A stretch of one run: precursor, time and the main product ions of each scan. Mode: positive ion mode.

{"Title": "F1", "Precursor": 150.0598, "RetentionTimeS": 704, "moz": [105.0330, 108.9074, 121.0273, 131.9350, 132.9719, 135.1040, 136.1054, 144.9737, 144.9871, 150.0632], "height": [85, 9, 10, 9, 13, 100, 11, 12, 19, 65]}

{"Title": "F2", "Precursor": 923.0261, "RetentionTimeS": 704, "moz": [155.9859, 166.0266, 175.9856, 229.9212, 238.9542, 243.9436, 245.9352, 246.9205, 247.9331, 248.9164, 249.9311, 250.9140, 256.9666, 299.9281, 319.9355, 321.9307, 341.9335, 362.9179, 431.9481, 433.9364, 451.9479, 453.9505, 454.9395, 543.9671, 545.9657, 563.9683, 565.9600, 657.9677, 675.9760, 677.9730, 678.9758, 679.9799, 789.9203, 789.9919, 790.9890, 923.0145], "height": [3, 3, 4, 3, 3, 3, 6, 3, 26, 3, 3, 6, 4, 3, 6, 11, 5, 3, 3, 8, 4, 9, 6, 3, 7, 6, 22, 7, 3, 32, 7, 3, 4, 60, 5, 100]}

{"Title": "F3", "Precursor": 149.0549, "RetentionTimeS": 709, "moz": [105.0315, 106.0355, 122.0251, 125.0143, 130.0055, 132.0020, 135.1096], "height": [100, 9, 15, 11, 9, 14, 23]}

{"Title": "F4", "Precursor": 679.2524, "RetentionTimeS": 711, "moz": [82.0266, 149.0546, 163.0732, 243.8923, 275.2774, 337.1071, 338.1042, 348.8545, 365.1323, 366.1383, 367.1551, 396.8377, 444.8031, 480.8457, 528.7656, 543.7537, 548.6021, 556.5853, 584.6713, 586.8116, 605.8894, 630.0490, 637.0982, 656.8090], "height": [6, 6, 9, 7, 10, 95, 16, 7, 100, 52, 6, 6, 6, 7, 6, 9, 9, 5, 6, 10, 8, 7, 8, 6]}

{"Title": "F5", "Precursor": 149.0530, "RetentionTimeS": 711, "moz": [77.0408, 93.8938, 105.0305, 106.0297, 122.0947, 123.9685, 134.1006, 135.1033], "height": [9, 13, 100, 9, 12, 9, 18, 29]}

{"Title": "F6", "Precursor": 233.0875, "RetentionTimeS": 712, "moz": [105.0307, 113.0602, 163.0797, 168.9418, 170.9471, 176.9791, 178.9551, 179.9847, 188.9232, 210.9265, 211.9460, 215.0265], "height": [100, 32, 41, 33, 32, 36, 46, 33, 25, 32, 38, 29]}

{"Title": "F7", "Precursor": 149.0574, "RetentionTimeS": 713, "moz": [80.9965, 105.0323, 115.9655, 120.9828, 122.0221, 135.1028, 135.8493, 139.9824, 144.9851, 149.0587], "height": [2, 14, 1, 2, 1, 3, 1, 2, 4, 100]}

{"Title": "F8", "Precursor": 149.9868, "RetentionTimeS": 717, "moz": [90.9799, 105.0349, 105.9644, 106.0356, 110.9773, 121.9699, 126.9709, 126.9904, 134.0932, 135.1048, 145.0051, 147.0048], "height": [15, 100, 13, 13, 16, 37, 26, 21, 13, 44, 12, 16]}

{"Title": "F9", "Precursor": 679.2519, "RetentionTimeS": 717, "moz": [281.0353, 336.9902, 337.1070, 338.0979, 339.1079, 350.7209, 353.2114, 365.1382, 366.1326, 367.1328, 374.1636, 438.2532, 464.7125, 492.7661, 510.9094, 538.7587, 540.1245, 541.9622, 548.8246, 602.7377, 604.9584, 606.7103, 615.2071, 631.1389, 633.6924, 640.0151, 660.6704], "height": [5, 6, 66, 21, 7, 5, 7, 100, 31, 6, 5, 5, 5, 6, 7, 9, 7, 9, 7, 6, 7, 6, 7, 6, 6, 5, 5]}

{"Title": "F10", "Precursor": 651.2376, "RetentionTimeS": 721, "moz": [337.0635, 337.1039, 338.0584, 338.1040], "height": [10, 100, 3, 13]}

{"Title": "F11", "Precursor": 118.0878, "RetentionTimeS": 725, "moz": [107.0181, 118.0864], "height": [11, 100]}

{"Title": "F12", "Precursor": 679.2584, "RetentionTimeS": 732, "moz": [165.0897, 212.9846, 311.0550, 337.1060, 338.1066, 365.1351, 366.1369, 367.1416, 370.8244, 409.1969, 412.3040, 438.9414, 455.8282, 466.1207, 485.9886, 510.8907, 520.0076, 526.9372, 587.8089, 593.0106, 604.2975, 621.6778, 636.5209], "height": [5, 3, 4, 71, 7, 100, 18, 8, 5, 6, 4, 3, 4, 7, 3, 4, 5, 3, 4, 4, 4, 3, 3]}

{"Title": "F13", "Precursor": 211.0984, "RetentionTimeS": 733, "moz": [77.0401, 95.0492, 105.0343, 106.0373, 111.0790, 118.9628, 125.9887, 131.9736, 149.0589, 150.9348, 188.9220, 199.0421], "height": [6, 6, 26, 17, 7, 6, 5, 5, 100, 4, 9, 5]}

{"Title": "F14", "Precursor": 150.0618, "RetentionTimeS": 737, "moz": [77.0370, 96.9918, 104.0079, 105.0320, 106.0381, 110.0098, 128.9687, 134.0992, 135.1066, 150.0640], "height": [7, 7, 10, 100, 19, 11, 9, 13, 10, 69]}

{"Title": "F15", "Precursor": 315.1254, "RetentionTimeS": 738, "moz": [105.0327, 149.0591, 150.0632], "height": [10, 100, 12]}

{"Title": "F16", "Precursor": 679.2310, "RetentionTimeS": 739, "moz": [243.0876, 292.8929, 315.1048, 337.1039, 338.0899, 338.1152, 365.1355, 366.1398, 367.1435, 368.1518, 368.1842, 403.7483, 421.8276, 422.7518, 439.0831, 470.6873, 482.7941, 514.0045, 574.7805, 608.0084, 616.7495, 624.9152, 637.3490, 647.5302, 664.8165], "height": [8, 6, 4, 63, 4, 4, 100, 54, 5, 4, 4, 5, 4, 6, 4, 3, 5, 5, 4, 4, 5, 4, 5, 5, 5]}

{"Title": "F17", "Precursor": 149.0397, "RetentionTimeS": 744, "moz": [88.9807, 105.0331, 107.0832, 121.9672, 130.0839, 134.0912, 135.1049], "height": [8, 100, 11, 6, 9, 7, 14]}

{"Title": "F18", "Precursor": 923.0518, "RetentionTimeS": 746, "moz": [175.9873, 185.9516, 229.9225, 236.9619, 245.9395, 246.9197, 247.9322, 250.9121, 256.9676, 258.9615, 268.9197, 299.9278, 319.9320, 321.9304, 339.9447, 341.9388, 359.9435, 431.9482, 433.9433, 451.9523, 453.9465, 523.9595, 543.9570, 545.9541, 563.9691, 565.9607, 566.9577, 655.9773, 657.9697, 675.9890, 677.9757, 678.9727, 769.9797, 789.9887, 790.9913], "height": [6, 7, 17, 10, 5, 5, 34, 14, 5, 5, 10, 12, 12, 25, 6, 13, 6, 6, 11, 10, 12, 7, 8, 9, 5, 44, 6, 5, 8, 8, 72, 13, 7, 100, 20]}

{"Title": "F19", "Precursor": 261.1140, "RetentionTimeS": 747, "moz": [149.0095, 202.9988, 219.9300, 237.0247, 238.9364], "height": [67, 59, 56, 41, 100]}

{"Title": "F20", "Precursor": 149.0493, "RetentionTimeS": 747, "moz": [97.0061, 104.0085, 105.0337, 105.8662, 121.0287, 130.0106, 132.0046, 133.9131, 135.1034], "height": [11, 18, 100, 11, 7, 8, 6, 7, 27]}

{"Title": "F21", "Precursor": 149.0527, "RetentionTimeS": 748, "moz": [77.0464, 100.0323, 105.0342, 106.0304, 121.9620, 124.9834, 130.0077, 132.0034, 132.0596, 135.1031], "height": [6, 14, 100, 13, 10, 7, 18, 7, 5, 11]}

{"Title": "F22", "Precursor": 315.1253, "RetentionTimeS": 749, "moz": [105.0321, 149.0597, 150.0625], "height": [10, 100, 15]}

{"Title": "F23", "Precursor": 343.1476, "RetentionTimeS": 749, "moz": [105.0354, 149.0544, 150.0596, 162.9708, 163.0738, 164.0770, 199.9676, 212.9360, 213.0508, 215.0260, 233.1606, 243.0270, 246.9881, 296.9008, 317.8280, 318.1525, 329.9567, 332.8835], "height": [32, 4, 5, 4, 100, 35, 4, 6, 4, 4, 4, 4, 3, 4, 4, 6, 5, 4]}

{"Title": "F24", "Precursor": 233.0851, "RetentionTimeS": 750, "moz": [105.0296, 113.0184, 163.0754, 164.8972, 167.9520, 197.0052, 198.9641, 201.0056, 201.9841, 208.9572, 209.0508, 214.1200, 215.0256, 218.0654], "height": [80, 48, 57, 50, 82, 100, 84, 57, 48, 57, 64, 41, 68, 73]}

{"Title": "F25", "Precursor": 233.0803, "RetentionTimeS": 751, "moz": [105.0322, 113.9676, 158.9277, 185.9745, 192.9928, 209.2276, 209.9795, 210.9512, 211.9306, 212.9518, 217.1410, 218.0710, 233.0771], "height": [4, 13, 6, 5, 5, 10, 10, 6, 7, 7, 6, 8, 100]}

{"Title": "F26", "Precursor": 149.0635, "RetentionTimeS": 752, "moz": [90.9776, 105.0293, 106.0381, 107.9526, 108.0783, 132.0013, 135.1026], "height": [14, 100, 15, 13, 12, 14, 15]}

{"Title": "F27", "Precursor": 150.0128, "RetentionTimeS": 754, "moz": [80.9916, 88.0103, 89.0588, 99.0038, 105.0342, 106.0342, 118.0332, 122.0107, 131.9283, 134.0793, 135.1051, 148.0268, 150.0132], "height": [10, 14, 8, 14, 100, 25, 9, 11, 15, 10, 37, 18, 45]}

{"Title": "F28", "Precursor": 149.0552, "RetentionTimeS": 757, "moz": [105.0339, 131.9268, 135.1109], "height": [100, 6, 15]}

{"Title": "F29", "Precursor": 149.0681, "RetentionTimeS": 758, "moz": [102.9720, 105.0329, 121.9715, 134.0913, 135.1030, 142.0543], "height": [9, 100, 9, 6, 4, 9]}

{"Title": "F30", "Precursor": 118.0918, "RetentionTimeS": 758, "moz": [77.9423, 90.9470], "height": [90, 100]}

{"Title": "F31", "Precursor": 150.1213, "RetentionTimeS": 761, "moz": [88.0130, 99.0006, 105.0345, 106.0364, 110.0073, 128.0191, 131.9307, 135.1048], "height": [17, 12, 94, 14, 19, 12, 16, 100]}

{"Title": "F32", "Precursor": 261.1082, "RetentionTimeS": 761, "moz": [98.9792, 110.1025, 194.0903, 200.9841, 202.8381, 215.0366, 219.2582, 227.1703, 233.9207, 249.9662, 255.0862, 261.1073], "height": [5, 7, 7, 7, 10, 8, 10, 13, 6, 7, 12, 100]}

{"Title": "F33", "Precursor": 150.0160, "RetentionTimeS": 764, "moz": [80.9926, 88.9512, 97.0082, 105.0335, 122.0221, 123.9626, 132.0041, 133.0096, 135.1026, 146.0100, 150.0139], "height": [14, 12, 16, 100, 9, 11, 25, 9, 18, 12, 33]}

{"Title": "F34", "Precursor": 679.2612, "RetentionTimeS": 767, "moz": [82.0200, 149.0634, 179.0028, 314.8705, 337.0549, 337.1052, 338.0966, 339.1205, 352.8156, 365.1357, 366.1395, 367.1395, 441.7664, 461.7641, 500.9123, 533.6920, 583.7303, 637.3372, 675.3329], "height": [5, 11, 5, 6, 12, 86, 5, 4, 4, 100, 18, 6, 6, 7, 4, 5, 5, 4, 7]}

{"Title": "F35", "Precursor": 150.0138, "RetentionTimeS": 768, "moz": [77.0388, 80.9895, 105.0346, 108.9558, 134.0890, 135.1045, 136.1043, 144.0329, 146.0270, 150.0117], "height": [11, 8, 100, 11, 11, 12, 15, 13, 14, 19]}

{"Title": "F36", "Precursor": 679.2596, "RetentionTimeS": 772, "moz": [149.0552, 158.9948, 163.0683, 206.8962, 223.0610, 243.1040, 259.7484, 276.9403, 288.2962, 301.9554, 316.0005, 337.0522, 337.0710, 337.1070, 338.1035, 338.1380, 363.1994, 363.9674, 365.1374, 366.1409, 394.8322, 437.2197, 456.9766, 457.2964, 483.2983, 494.8260, 503.1322, 510.7542, 511.0292, 572.6114, 576.7842, 576.8740, 599.7101], "height": [4, 3, 3, 4, 5, 3, 4, 4, 6, 5, 4, 3, 3, 71, 20, 5, 3, 5, 100, 19, 4, 5, 6, 5, 4, 4, 4, 4, 4, 5, 4, 4, 7]}

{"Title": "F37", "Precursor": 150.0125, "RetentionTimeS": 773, "moz": [89.0612, 105.0317, 106.0427, 122.1005, 126.9972, 128.9633, 132.0033, 135.1006, 140.9509, 146.0289, 150.0152], "height": [27, 71, 17, 11, 13, 8, 42, 22, 15, 18, 100]}

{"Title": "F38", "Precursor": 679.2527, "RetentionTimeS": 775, "moz": [105.0327, 149.0549, 222.9699, 267.0345, 285.0781, 304.8508, 326.9156, 337.1023, 338.1076, 339.4208, 365.1340, 366.1370, 366.1659, 366.8730, 367.1471, 414.9335, 427.1622, 447.8722, 486.9220, 488.7366, 506.2188, 513.7615, 520.6736, 548.7257, 574.6766, 584.8968, 642.8584, 660.8305], "height": [6, 6, 5, 6, 4, 4, 5, 42, 11, 4, 100, 9, 7, 7, 8, 5, 4, 6, 4, 4, 6, 5, 5, 3, 5, 6, 4, 3]}

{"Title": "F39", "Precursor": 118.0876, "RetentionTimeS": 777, "moz": [94.9423, 112.9563, 118.0860], "height": [13, 3, 100]}

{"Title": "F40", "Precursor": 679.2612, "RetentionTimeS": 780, "moz": [212.9143, 248.9685, 289.0584, 316.1310, 318.2451, 337.1049, 338.1061, 339.1096, 365.1352, 366.1390, 367.1519, 420.8169, 421.0678, 443.1142, 503.0029, 527.9189, 538.8060, 540.5341, 574.9695, 583.2195, 650.7490, 658.0276], "height": [3, 4, 6, 3, 4, 56, 14, 9, 100, 28, 7, 4, 3, 5, 3, 6, 4, 6, 5, 4, 4, 4]}

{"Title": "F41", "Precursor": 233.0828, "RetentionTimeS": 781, "moz": [105.0326, 125.0188, 145.0154, 197.0117, 209.0637, 215.0184, 233.0800], "height": [8, 5, 4, 7, 22, 6, 100]}

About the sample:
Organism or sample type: Homo sapiens
MS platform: maXis
Material: feces
Project: Danone fermentation study
